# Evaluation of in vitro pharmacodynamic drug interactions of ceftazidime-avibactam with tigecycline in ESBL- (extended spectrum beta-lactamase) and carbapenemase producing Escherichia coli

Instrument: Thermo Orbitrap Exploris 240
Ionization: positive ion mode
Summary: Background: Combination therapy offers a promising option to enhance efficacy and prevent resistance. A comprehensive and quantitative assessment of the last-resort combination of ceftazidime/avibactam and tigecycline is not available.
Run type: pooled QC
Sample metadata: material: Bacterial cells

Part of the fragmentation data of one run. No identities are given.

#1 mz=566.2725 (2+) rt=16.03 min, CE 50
peak,m/z,norm. int.
1,228.4174,100
2,129.1025,34
3,518.3549,18
4,592.8979,18
5,479.4451,17

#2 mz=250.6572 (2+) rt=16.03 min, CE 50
peak,m/z,norm. int.
1,84.0806,100
2,110.0711,31
3,86.0963,24
4,228.4056,20
5,84.0444,15
6,129.1025,9
7,228.4379,9
8,56.0495,7
9,178.1343,6
10,166.0606,4
11,102.0547,4
12,223.1567,4
13,70.0652,3
14,82.0524,3
15,130.0499,3
16,377.5421,3
17,69.0697,3
18,392.3173,2
19,103.8058,2
20,89.0453,2
21,75.4522,2
22,282.6624,2

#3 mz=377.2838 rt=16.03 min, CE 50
peak,m/z,norm. int.
1,84.0808,100
2,85.0838,63
3,129.1023,41
4,114.0684,26

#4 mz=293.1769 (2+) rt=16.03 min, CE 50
peak,m/z,norm. int.
1,70.0649,100
2,228.4026,31
3,84.0807,24
4,129.1025,17
5,228.4532,15
6,74.6566,14
7,276.2579,14
8,129.8053,13
9,117.7910,12

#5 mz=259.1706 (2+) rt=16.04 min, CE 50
peak,m/z,norm. int.
1,84.0806,100
2,86.0963,18
3,84.0443,16
4,129.1021,13
5,102.0547,6
6,130.0496,4
7,69.0696,4
8,56.0494,4
9,148.0606,3
10,228.4167,3
11,67.0540,2
12,197.1646,2
13,85.0839,2
14,389.2383,2
15,240.1706,1
16,163.1329,1
17,82.0649,1

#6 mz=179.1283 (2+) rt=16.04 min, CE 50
peak,m/z,norm. int.
1,84.0806,100
2,72.0806,16
3,130.0860,13
4,147.1125,10
5,129.1021,6
6,56.0493,5
7,85.0840,3
8,67.0541,3
9,55.0541,3
10,85.0645,2
11,228.4137,2
12,246.1810,2
13,147.6130,1

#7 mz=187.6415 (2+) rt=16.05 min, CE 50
peak,m/z,norm. int.
1,84.0806,100
2,72.0807,15
3,147.1128,13
4,130.0861,12
5,129.1022,9
6,56.0493,4
7,228.4169,4
8,67.0541,4
9,55.0541,3
10,246.1817,3
11,85.0840,2
12,70.0650,2
13,85.0650,2
14,147.6127,1
15,179.1286,1

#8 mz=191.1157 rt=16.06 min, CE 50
peak,m/z,norm. int.
1,70.0651,100
2,110.0710,32
3,84.0807,15
4,67.8867,15

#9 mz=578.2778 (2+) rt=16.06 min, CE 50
peak,m/z,norm. int.
1,228.4251,100
2,578.2796,67
3,127.0869,40
4,411.2057,37
5,788.4556,30
6,139.2221,30

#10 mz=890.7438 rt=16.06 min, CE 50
peak,m/z,norm. int.
1,228.4102,100
2,228.4610,34
3,228.3502,17
4,444.5289,17
5,93.8059,16
6,141.8282,15
7,278.6769,13
8,116.4567,13

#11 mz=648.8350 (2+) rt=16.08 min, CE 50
peak,m/z,norm. int.
1,228.4113,100
2,861.2383,47
3,572.6990,43
4,825.3425,42
5,146.7164,39
6,165.7761,38

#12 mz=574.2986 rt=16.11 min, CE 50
peak,m/z,norm. int.
1,70.0651,100
2,86.0601,58
3,86.0964,47
4,118.8397,22

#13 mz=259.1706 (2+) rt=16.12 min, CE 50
peak,m/z,norm. int.
1,84.0806,100
2,86.0963,18
3,84.0443,15
4,129.1021,14
5,102.0547,7
6,130.0498,7
7,56.0494,4
8,148.0604,4
9,69.0697,4
10,85.0841,3
11,67.0539,2
12,197.1652,2
13,228.4142,2
14,240.1709,1
15,101.1077,1
16,163.1340,1
17,85.0647,1

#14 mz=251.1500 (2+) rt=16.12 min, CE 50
peak,m/z,norm. int.
1,110.0711,100
2,84.0806,76
3,251.1498,50
4,86.0963,34
5,178.1334,21
6,82.0526,15
7,223.1553,13
8,70.0651,13
9,166.0612,12
10,84.0443,12
11,129.1023,12
12,228.4309,11
13,56.0495,7
14,69.0698,7
15,228.4013,7
16,234.1236,6
17,74.0600,6
18,83.0604,5
19,95.0603,5
20,81.0447,5
21,194.9819,4
22,195.1121,4

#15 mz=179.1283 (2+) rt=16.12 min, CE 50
peak,m/z,norm. int.
1,84.0807,100
2,228.4175,95
3,72.0807,15
4,130.0862,14
5,147.1134,7
6,134.2969,6
7,93.7163,6
8,165.4235,5
9,125.8313,5
10,90.4174,5
11,152.0811,5

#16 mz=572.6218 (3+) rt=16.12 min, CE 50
peak,m/z,norm. int.
1,228.4265,100
2,171.0771,45
3,155.0785,34
4,1575.9265,32
5,246.5352,31
6,179.5514,28

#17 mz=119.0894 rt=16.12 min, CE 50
peak,m/z,norm. int.
1,73.0841,100
2,72.0807,36
3,56.0493,35
4,67.9631,35
5,88.1206,30

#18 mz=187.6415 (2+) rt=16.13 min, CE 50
peak,m/z,norm. int.
1,84.0806,100
2,228.4115,42
3,72.0807,20
4,70.0652,17
5,130.0865,15
6,147.1132,10
7,56.0493,10
8,129.1019,7
9,67.0539,6
10,96.4871,6

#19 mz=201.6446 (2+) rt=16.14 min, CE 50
peak,m/z,norm. int.
1,72.0806,100
2,84.0806,37
3,55.0542,22
4,175.1183,19
5,70.0650,17
6,303.2138,12
7,228.4167,10
8,60.0556,7
9,116.0709,6
10,129.1025,5
11,73.0840,5
12,304.2172,5
13,85.0839,4
14,130.0967,3
15,249.0398,2
16,257.7839,2
17,122.6716,2
18,56.0577,2
19,129.7162,2
20,62.1184,2
21,320.6523,2

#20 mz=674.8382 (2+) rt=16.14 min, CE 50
peak,m/z,norm. int.
1,228.4175,100
2,674.8449,32
3,171.0764,19
4,197.1033,16
5,540.0343,15
6,204.2301,14
7,151.6035,12

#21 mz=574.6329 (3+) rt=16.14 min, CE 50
peak,m/z,norm. int.
1,228.4150,100
2,574.6317,24
3,165.8812,21
4,187.3722,19
5,228.4729,18
6,228.4577,18

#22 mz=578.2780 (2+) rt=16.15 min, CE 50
peak,m/z,norm. int.
1,228.4240,100
2,578.2747,27
3,708.1786,19
4,548.6164,19
5,137.0747,16

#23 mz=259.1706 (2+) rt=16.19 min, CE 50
peak,m/z,norm. int.
1,84.0807,100
2,228.4180,39
3,84.0444,26
4,86.0965,21
5,129.1023,17
6,183.1803,5
7,172.3630,5
8,113.4275,5
9,128.1553,5
10,126.2460,4

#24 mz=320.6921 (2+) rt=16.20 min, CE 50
peak,m/z,norm. int.
1,228.4177,100
2,110.0711,89
3,84.0807,72
4,129.1027,33
5,80.2489,17
6,241.6451,17
7,537.7632,16
8,210.1259,16
9,79.0507,15
10,176.9125,14
11,133.9881,14

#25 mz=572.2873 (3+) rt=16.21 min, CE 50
peak,m/z,norm. int.
1,228.4335,100
2,228.4016,98
3,173.0958,24
4,420.5710,23
5,189.8103,22
6,495.0438,21
7,560.6736,20

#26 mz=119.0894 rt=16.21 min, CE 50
peak,m/z,norm. int.
1,73.0839,100
2,97.7150,48
3,49.1206,42

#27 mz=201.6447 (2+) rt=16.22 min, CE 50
peak,m/z,norm. int.
1,72.0807,100
2,84.0806,43
3,55.0540,27
4,175.1187,24
5,70.0649,18
6,303.2148,10
7,228.4267,7
8,60.0557,5
9,286.1868,4
10,158.0935,4
11,228.4006,4
12,116.0704,4
13,237.1139,4
14,130.0970,4
15,317.0621,4
16,95.8178,3
17,296.8047,3
18,188.1762,3
19,57.1704,3
20,51.3720,3

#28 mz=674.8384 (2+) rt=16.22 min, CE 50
peak,m/z,norm. int.
1,674.8370,100
2,197.1034,33
3,214.1309,21
4,171.0765,21
5,228.4284,17
6,474.7347,16
7,413.2655,16
8,206.6138,16
9,1135.5548,15
10,143.0814,15
11,140.1238,14
12,179.4877,12

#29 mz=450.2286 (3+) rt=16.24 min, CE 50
peak,m/z,norm. int.
1,228.4239,100
2,263.1215,23
3,182.8299,22
4,395.8918,22
5,148.8374,22

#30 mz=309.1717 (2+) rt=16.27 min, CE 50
peak,m/z,norm. int.
1,84.0806,100
2,228.4169,80
3,129.1017,75
4,70.0651,29
5,432.2194,22
6,158.0932,15
7,84.0443,14
8,102.0556,12
9,102.8492,12
10,483.0984,10
11,75.5027,10
12,68.3513,10
13,79.4582,9

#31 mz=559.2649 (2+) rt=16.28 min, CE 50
peak,m/z,norm. int.
1,228.4279,100
2,228.3967,27
3,484.8467,21
4,130.0857,20
5,147.1133,20
6,164.7336,15

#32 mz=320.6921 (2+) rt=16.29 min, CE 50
peak,m/z,norm. int.
1,110.0713,100
2,84.0807,92
3,129.1025,31
4,228.4253,15
5,178.1348,15
6,251.1510,13
7,223.1573,12
8,83.0605,12
9,76.2126,11
10,188.9767,11
11,67.5670,10
12,68.3905,10
13,166.1356,10
14,86.0968,10
15,126.7686,10
16,83.8112,9

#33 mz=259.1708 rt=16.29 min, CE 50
peak,m/z,norm. int.
1,84.0806,100
2,84.0444,35
3,70.0647,14
4,79.0363,12

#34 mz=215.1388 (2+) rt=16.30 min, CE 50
peak,m/z,norm. int.
1,70.0650,100
2,228.4334,8
3,228.4010,8
4,215.1391,6
5,116.0706,3
6,72.0807,2
7,169.1325,1
8,84.0448,1

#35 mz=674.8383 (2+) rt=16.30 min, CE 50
peak,m/z,norm. int.
1,674.8385,100
2,228.4093,26
3,197.1037,20
4,143.0815,18
5,171.0762,17
6,1135.5558,15
7,652.3253,14
8,228.4348,13
9,161.5477,11
10,158.5483,10

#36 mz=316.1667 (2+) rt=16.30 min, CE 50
peak,m/z,norm. int.
1,228.4183,100
2,70.0650,89
3,112.0871,29
4,115.0873,25
5,84.0806,21
6,72.0807,21
7,375.6701,21
8,116.0710,20
9,158.0909,18
10,143.7427,18
11,128.3056,17
12,81.9367,17
13,108.9709,16

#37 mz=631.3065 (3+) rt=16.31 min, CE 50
peak,m/z,norm. int.
1,228.4167,100
2,818.2444,16
3,859.7050,16
4,311.5410,15
5,795.4374,15

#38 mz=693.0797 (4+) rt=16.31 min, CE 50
peak,m/z,norm. int.
1,228.4063,100
2,228.4587,43
3,2430.3435,29
4,1828.0665,26
5,280.2902,26
6,559.4293,26
7,2738.8118,25

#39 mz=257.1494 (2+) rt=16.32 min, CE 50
peak,m/z,norm. int.
1,98.0963,100
2,228.4047,30
3,84.0809,28
4,98.0600,27
5,70.0652,17
6,228.4353,13
7,139.0871,11
8,129.1023,8
9,223.1443,7
10,112.1122,7
11,126.0552,6
12,368.4843,5
13,199.8329,5
14,75.1181,5

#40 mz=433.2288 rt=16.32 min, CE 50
peak,m/z,norm. int.
1,84.0807,100
2,70.0649,21
3,173.1289,15
4,184.1065,14

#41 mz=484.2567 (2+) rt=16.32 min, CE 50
peak,m/z,norm. int.
1,228.4079,100
2,421.7439,29
3,843.3857,28
4,549.6541,27
5,178.9459,26
6,234.0104,24
7,133.1522,24

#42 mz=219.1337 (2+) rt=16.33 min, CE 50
peak,m/z,norm. int.
1,86.0963,100
2,74.0601,99
3,60.0444,77
4,72.0808,42
5,228.4041,42
6,84.0809,32
7,173.1287,30
8,56.0494,22
9,118.0863,19
10,89.3973,15
11,80.8005,15
12,93.7784,14
13,68.6022,14
14,87.0121,14

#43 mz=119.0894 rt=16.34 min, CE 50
peak,m/z,norm. int.
1,73.0839,100
2,66.3817,42
3,70.8545,41
4,62.4939,36
5,75.1197,34

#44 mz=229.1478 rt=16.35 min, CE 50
peak,m/z,norm. int.
1,70.0650,100
2,84.0806,9
3,86.0963,1

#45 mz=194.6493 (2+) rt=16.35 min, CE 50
peak,m/z,norm. int.
1,84.0807,100
2,228.4264,54
3,70.0651,20
4,135.0439,12
5,136.6533,12
6,68.1135,11
7,98.0596,10
8,52.8200,9
9,79.5425,9
10,75.2784,9
11,53.3835,9

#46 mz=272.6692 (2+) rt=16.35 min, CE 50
peak,m/z,norm. int.
1,70.0650,100
2,228.4269,27
3,84.0808,27
4,72.0807,25
5,60.0556,24
6,80.6917,11
7,129.1018,11
8,337.0698,11
9,150.1845,11
10,109.2625,10
11,120.5360,10
12,60.0445,10

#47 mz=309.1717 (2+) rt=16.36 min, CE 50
peak,m/z,norm. int.
1,84.0806,100
2,129.1020,55
3,228.4124,34
4,432.2237,28
5,70.0652,25
6,84.0442,15
7,618.3952,12
8,284.1344,12
9,72.7068,11
10,175.1183,11
11,154.0593,10
12,449.9509,10
13,293.3187,10
14,123.7880,10

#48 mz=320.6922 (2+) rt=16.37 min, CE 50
peak,m/z,norm. int.
1,110.0712,100
2,84.0805,86
3,228.4124,37
4,129.1024,31
5,223.1561,18
6,178.1344,15
7,86.8659,12
8,243.0287,10
9,93.0441,9
10,76.2540,9
11,83.0605,9
12,87.0384,8
13,152.6100,8

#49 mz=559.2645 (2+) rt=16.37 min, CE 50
peak,m/z,norm. int.
1,228.4273,100
2,981.2649,21
3,559.2690,20
4,1042.5771,20
5,1085.6987,19
6,166.2880,17
7,202.7116,16
8,243.5571,16

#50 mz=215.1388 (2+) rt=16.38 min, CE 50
peak,m/z,norm. int.
1,70.0650,100
2,228.4105,9
3,215.1376,5
4,72.0808,2
5,116.0706,2
6,187.1239,1
7,169.1330,1
8,98.0968,1

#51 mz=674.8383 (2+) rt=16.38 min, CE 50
peak,m/z,norm. int.
1,674.8404,100
2,228.4049,70
3,397.2147,38
4,835.3859,37

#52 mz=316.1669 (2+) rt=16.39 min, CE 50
peak,m/z,norm. int.
1,228.4181,100
2,70.0651,79
3,72.0807,31
4,539.6490,23
5,112.0863,22
6,175.1189,21
7,305.0983,20
8,359.8595,18
9,76.8918,18

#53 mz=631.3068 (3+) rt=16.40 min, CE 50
peak,m/z,norm. int.
1,228.4224,100
2,711.8354,25
3,703.4710,24

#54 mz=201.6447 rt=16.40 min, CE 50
peak,m/z,norm. int.
1,72.0807,100
2,84.0808,93
3,70.0652,45
4,171.0089,26

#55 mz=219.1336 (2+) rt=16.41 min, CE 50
peak,m/z,norm. int.
1,74.0599,100
2,86.0963,86
3,60.0443,84
4,228.4187,67
5,72.0808,54
6,84.0807,49
7,56.0494,33
8,173.1288,23
9,132.1015,21
10,216.3679,19
11,84.0446,19
12,74.1334,18
13,128.1072,17
14,91.0543,16
15,55.1928,16

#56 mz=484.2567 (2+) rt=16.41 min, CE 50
peak,m/z,norm. int.
1,228.4112,100
2,834.2913,9
3,484.2549,8
4,470.4109,8

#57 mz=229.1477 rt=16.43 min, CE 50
peak,m/z,norm. int.
1,70.0650,100
2,84.0807,7
3,86.0964,1

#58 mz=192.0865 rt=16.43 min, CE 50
peak,m/z,norm. int.
1,146.0817,100
2,88.0389,57
3,57.0337,45
4,56.0494,45
5,84.0419,40

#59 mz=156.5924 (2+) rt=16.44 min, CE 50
peak,m/z,norm. int.
1,110.0711,100
2,70.0650,40
3,83.0603,19
4,60.0556,14
5,93.0443,12
6,228.4047,12
7,175.1194,12
8,82.0527,10
9,116.0705,8
10,228.4358,6
11,95.0607,5
12,72.0808,5
13,130.0975,5
14,81.0448,3
15,111.0747,3
16,121.0400,3
17,247.7219,3
18,134.0053,3
19,161.0016,3
20,54.9148,2
21,131.1271,2
22,87.0793,2

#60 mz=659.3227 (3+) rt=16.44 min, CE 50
peak,m/z,norm. int.
1,228.4181,100
2,862.7350,15
